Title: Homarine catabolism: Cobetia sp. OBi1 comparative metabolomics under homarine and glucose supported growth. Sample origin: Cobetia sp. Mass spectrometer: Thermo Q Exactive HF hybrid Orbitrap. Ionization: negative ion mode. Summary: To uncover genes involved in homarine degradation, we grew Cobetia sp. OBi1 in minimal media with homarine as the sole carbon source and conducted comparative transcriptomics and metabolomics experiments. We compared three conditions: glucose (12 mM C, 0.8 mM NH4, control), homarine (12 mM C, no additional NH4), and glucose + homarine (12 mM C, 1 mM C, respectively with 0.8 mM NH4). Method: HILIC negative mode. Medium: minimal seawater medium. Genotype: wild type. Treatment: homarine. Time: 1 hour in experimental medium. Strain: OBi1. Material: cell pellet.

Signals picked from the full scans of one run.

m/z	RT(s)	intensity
93.045	57	5.2e4
122.071	57	4.9e4
134.059	57	4.8e4
151.061	57	4.7e4
152.046	57	4.2e4
164.046	57	4.0e4
269.249	57	3.0e4
313.931	59	8.5e4
61.027	59	6.9e4
227.152	59	4.7e4
232.924	60	1.4e5
212.131	60	8.4e4
98.955	60	4.3e4
93.000	62	3.3e4
127.039	62	2.9e4
227.147	63	4.0e4
215.082	63	3.9e4
258.921	64	5.9e4
165.018	64	3.3e4
81.045	66	2.8e5
177.077	66	1.6e5
65.997	66	1.2e5
140.045	66	4.2e4
76.987	67	1.3e5
174.954	67	9.7e4
212.016	67	7.2e4
125.023	67	3.4e4
276.932	67	3.3e4
93.018	67	3.2e4
61.001	69	1.7e5
310.902	69	1.1e5
292.891	69	5.3e4
140.993	72	9.9e4
125.899	72	4.5e4
152.034	73	3.4e4
133.059	75	3.5e4
198.954	78	3.9e4
219.175	78	3.9e4
135.055	79	5.9e4
227.143	79	4.2e4
61.027	80	6.1e4
332.675	80	4.6e4
337.330	80	3.7e4
332.174	81	6.5e4
101.034	81	3.4e4
745.502	82	1.6e5
747.518	82	7.9e4
673.481	82	5.7e4
91.039	82	5.1e4
699.497	82	4.0e4
339.200	83	2.9e5
159.067	83	2.1e5
761.531	83	1.6e5
104.024	83	1.0e5
198.078	83	9.1e4
135.067	83	9.0e4
161.046	83	8.1e4
119.060	83	7.1e4
187.062	83	6.9e4
202.073	83	6.8e4
160.062	83	5.9e4
184.062	83	5.6e4
188.057	83	5.1e4
98.035	83	4.9e4
659.466	83	4.8e4
152.046	83	4.6e4
801.563	83	4.6e4
84.027	83	4.3e4
138.030	83	4.2e4
164.082	83	4.2e4
265.157	83	4.1e4
199.073	83	3.9e4
158.071	83	3.9e4
119.035	83	3.6e4
179.057	83	3.6e4
85.040	83	3.6e4
121.051	84	2.9e5
311.169	84	2.8e5
105.045	84	2.7e5
130.040	84	2.7e5
68.013	84	2.6e5
136.051	84	2.6e5
148.051	84	2.5e5
111.055	84	2.5e5
163.062	84	2.4e5
110.035	84	2.4e5
133.051	84	2.3e5
123.055	84	2.2e5
131.035	84	2.1e5
122.035	84	2.0e5
147.067	84	1.9e5
171.067	84	1.9e5
150.066	84	1.9e5
124.050	84	1.8e5
157.051	84	1.8e5
186.078	84	1.7e5
76.003	84	1.6e5
90.009	84	1.4e5
177.077	84	1.4e5
108.055	84	1.3e5
